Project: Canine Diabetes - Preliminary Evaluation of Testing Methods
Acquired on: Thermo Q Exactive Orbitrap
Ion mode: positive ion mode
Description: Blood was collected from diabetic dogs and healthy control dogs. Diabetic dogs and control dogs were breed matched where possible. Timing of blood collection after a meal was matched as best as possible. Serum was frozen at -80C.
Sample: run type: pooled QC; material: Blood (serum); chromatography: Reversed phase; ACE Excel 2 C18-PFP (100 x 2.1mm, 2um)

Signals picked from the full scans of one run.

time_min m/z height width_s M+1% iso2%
10.33 191.088 5.0e5 2 23 -
10.33 283.151 4.2e5 2 15 -
10.34 208.039 5.2e5 191 - -
10.34 171.137 8.6e5 2 12 -
10.34 153.127 3.7e5 2 - -
10.34 225.148 2.6e5 3 - -
10.35 305.195 5.3e5 2 17 -
10.35 327.177 4.2e5 2 18 -
10.36 89.507 1.2e6 2 - -
10.37 347.169 1.1e6 2 19 3
10.37 213.575 6.2e5 2 25 -
10.37 364.195 5.0e5 2 20 -
10.37 215.127 4.9e5 2 15 -
10.37 369.151 3.2e5 2 19 -
10.38 82.537 3.2e5 1 - -
10.38 317.149 2.5e5 2 24 -
10.38 129.091 2.4e5 3 - -
10.39 102.006 3.0e5 11 - -
10.40 89.507 1.2e6 3 - -
10.40 322.179 4.0e5 2 30 -
10.40 90.507 5.4e5 2 - -
10.41 257.226 3.3e5 2 20 -
10.43 296.116 4.3e5 2 13 -
10.43 361.221 2.3e5 2 24 -
10.43 153.127 8.8e5 2 11 -
10.43 236.116 5.6e5 2 22 -
10.43 148.562 5.2e5 2 - -
10.43 135.117 4.5e5 2 9 -
10.43 181.122 3.2e5 3 15 -
10.43 312.088 3.1e5 2 19 24
10.43 471.226 2.5e5 2 25 -
10.43 337.142 3.7e5 2 18 -
10.43 171.138 2.8e5 2 16 -
10.43 161.086 2.5e5 2 32 -
10.43 79.018 2.4e5 3 - -
10.44 250.143 2.3e5 2 - -
10.44 310.200 1.6e6 3 19 -
10.44 466.316 7.5e5 2 31 5
10.44 123.080 2.4e5 4 - -
10.45 89.507 1.0e6 1 - -
10.45 273.148 3.3e5 2 32 -
10.46 427.266 1.5e6 3 21 4
10.46 311.146 2.3e5 2 15 -
10.46 387.273 2.3e5 2 25 -
10.46 405.284 5.5e5 2 25 -
10.46 242.632 3.6e5 2 29 -
10.46 195.588 2.4e5 2 23 -
10.46 274.201 2.9e5 2 15 -
10.47 175.075 1.5e6 2 17 -
10.47 211.132 1.3e6 2 13 -
10.47 246.169 7.4e5 2 6 -
10.48 82.537 2.9e5 7 - -
10.48 263.125 5.5e5 4 17 -
10.49 89.507 1.2e6 2 - -
10.49 155.106 9.1e5 2 10 -
10.49 90.507 5.6e5 5 - -
10.49 167.575 3.8e5 2 18 -
10.49 147.062 3.6e5 2 - -
10.51 237.101 1.4e6 2 17 -
10.51 259.083 9.2e5 2 17 -
10.51 223.132 2.5e5 3 15 -
10.51 241.143 8.2e5 4 17 -
10.52 191.106 3.1e5 2 13 -
10.52 82.537 3.0e5 12 - -
10.52 90.507 5.3e5 2 - -
10.52 89.507 1.1e6 4 - -
10.53 255.158 2.6e5 4 16 -
10.54 82.022 5.6e5 2 - -
10.54 226.179 1.3e6 2 14 -
10.54 266.172 8.4e5 2 15 -
10.54 182.599 3.1e5 2 - -
10.55 130.065 5.3e5 2 11 -
10.56 310.200 3.7e5 3 16 -
10.57 90.507 6.1e5 2 - -
10.57 82.022 5.6e5 3 - -
10.57 89.507 1.2e6 4 - -
10.58 427.266 1.5e6 2 21 5
10.58 387.273 4.2e5 2 21 -
10.58 242.632 4.0e5 2 32 -
10.58 405.283 3.6e5 2 23 -
10.58 92.522 3.5e5 35 - -
10.58 95.044 2.9e5 21 - -
10.59 102.006 2.6e5 2 - -
10.59 273.169 6.9e5 2 14 -
10.59 91.504 2.6e5 9 - -
10.60 90.507 6.2e5 2 - -
10.60 243.158 5.3e5 2 16 -
10.60 197.088 2.3e5 2 22 -
10.60 265.140 2.4e5 3 - -
10.61 227.163 1.1e6 2 13 -
10.62 302.232 4.4e5 2 16 -
10.62 185.117 1.4e6 2 10 -
10.62 90.507 6.5e5 3 - -
10.62 182.580 6.1e5 2 16 -
10.62 82.022 5.5e5 1 - -
10.62 171.101 3.4e5 3 9 -
10.62 125.096 3.1e5 2 - -
10.62 157.122 2.4e5 3 - -
10.63 450.320 3.6e5 2 30 -
10.63 432.310 3.1e5 2 30 -
10.64 102.007 2.7e5 3 - -
10.65 361.184 5.7e5 2 21 -
10.65 378.211 3.1e5 2 22 -
10.65 151.075 2.6e5 3 - -
10.65 220.583 3.3e5 2 25 -
10.65 215.127 2.5e5 3 - -
10.66 82.022 5.5e5 2 - -
10.66 91.504 2.5e5 6 - -
10.66 236.161 2.5e5 9 - -
10.67 237.086 1.1e6 2 12 -
10.67 90.507 6.0e5 4 - -
10.67 256.107 5.6e5 2 19 -
10.67 102.007 2.7e5 2 - -
10.68 89.507 1.0e6 2 - -
10.68 70.012 7.1e5 10 - -
10.69 387.200 3.5e5 2 22 -
10.70 210.185 4.0e5 2 16 -
10.70 214.180 2.9e5 11 14 -
10.71 111.541 1.0e6 4 - -
10.71 558.420 2.4e5 5 - -
10.72 125.096 1.3e6 2 10 -
10.72 354.158 7.1e5 3 19 -
10.72 239.164 6.0e5 2 14 -
10.72 370.130 4.5e5 2 21 91
10.72 359.136 4.5e5 3 19 -
10.72 200.092 4.4e5 2 18 -
10.72 143.106 3.7e5 3 - -
10.72 206.082 2.7e5 3 - -
10.72 157.069 2.3e5 3 - -
10.72 587.309 1.4e6 2 34 7
10.72 593.326 1.3e6 2 33 6
10.72 320.242 7.6e5 3 23 -
10.72 169.594 6.6e5 3 - -
10.72 319.148 5.6e5 2 16 -
10.72 185.569 4.8e5 3 22 -
10.72 313.140 3.9e5 2 - -
10.72 306.226 3.6e5 3 21 -
10.72 273.169 3.1e5 2 - -
10.72 190.107 3.1e5 3 39 -
10.72 153.091 2.9e5 2 - -
10.72 218.609 2.7e5 2 - -
10.72 361.184 1.1e6 2 21 -
10.72 378.211 5.7e5 2 17 -
10.72 218.153 3.4e5 3 23 -
10.72 253.143 2.3e5 2 - -
10.73 229.143 5.5e5 2 15 -
10.73 383.166 4.5e5 2 16 -
10.73 113.035 3.3e5 4 - -
10.73 201.148 2.6e5 2 - -
10.73 79.018 3.3e5 14 - -
10.73 220.583 3.1e5 2 31 -
10.75 140.068 1.9e6 18 6 -
10.75 89.507 9.6e5 1 - -
10.75 90.507 6.7e5 2 - -
10.75 82.022 4.5e5 2 - -
10.75 129.091 2.7e5 3 - -
10.76 211.096 8.1e5 2 12 -
10.77 82.022 5.5e5 2 - -
10.77 109.042 2.5e5 41 - -
10.77 89.507 1.0e6 2 - -
10.78 90.507 7.6e5 3 - -
10.79 82.537 2.8e5 2 - -
10.79 82.022 5.6e5 1 - -
10.80 89.507 1.0e6 1 - -
10.80 123.049 1.0e6 43 - -
10.80 102.061 3.2e5 15 - -
10.80 213.148 2.7e5 3 - -
10.80 124.543 2.4e5 42 - -
10.81 82.022 5.5e5 2 - -
10.81 177.583 3.5e5 2 23 -
10.81 275.184 1.4e6 2 16 -
10.81 198.096 9.3e5 2 21 -
10.81 297.166 8.0e5 2 15 -
10.82 102.006 2.8e5 6 - -
10.82 309.166 2.5e5 2 15 -
10.83 89.507 9.2e5 3 - -
10.85 246.242 1.3e6 2 15 -
10.85 82.022 5.1e5 3 - -
10.85 201.148 2.6e5 2 11 -
10.85 229.143 1.3e6 2 13 -
10.85 361.184 1.2e6 2 20 4
10.85 220.583 7.7e5 2 22 -
10.85 378.211 1.0e6 2 23 -
10.85 383.167 5.9e5 2 20 -
10.85 173.080 3.6e5 3 10 -
10.86 187.126 4.6e5 2 11 -
10.87 158.081 1.5e6 2 8 -
10.87 297.166 1.3e6 2 16 -
10.87 112.075 6.3e5 2 7 -
10.87 148.549 5.5e5 2 - -
10.87 198.096 5.3e5 2 23 -
10.87 199.107 4.1e5 2 9 -
10.87 147.569 4.0e5 2 - -
10.87 275.125 4.0e5 2 9 -
10.87 127.056 2.9e5 2 - -
10.87 317.149 2.8e5 2 - -
10.87 257.174 1.7e6 2 15 -
10.87 169.062 1.5e6 2 15 -
10.87 135.560 1.4e6 2 - -
10.87 275.184 9.3e5 2 14 -
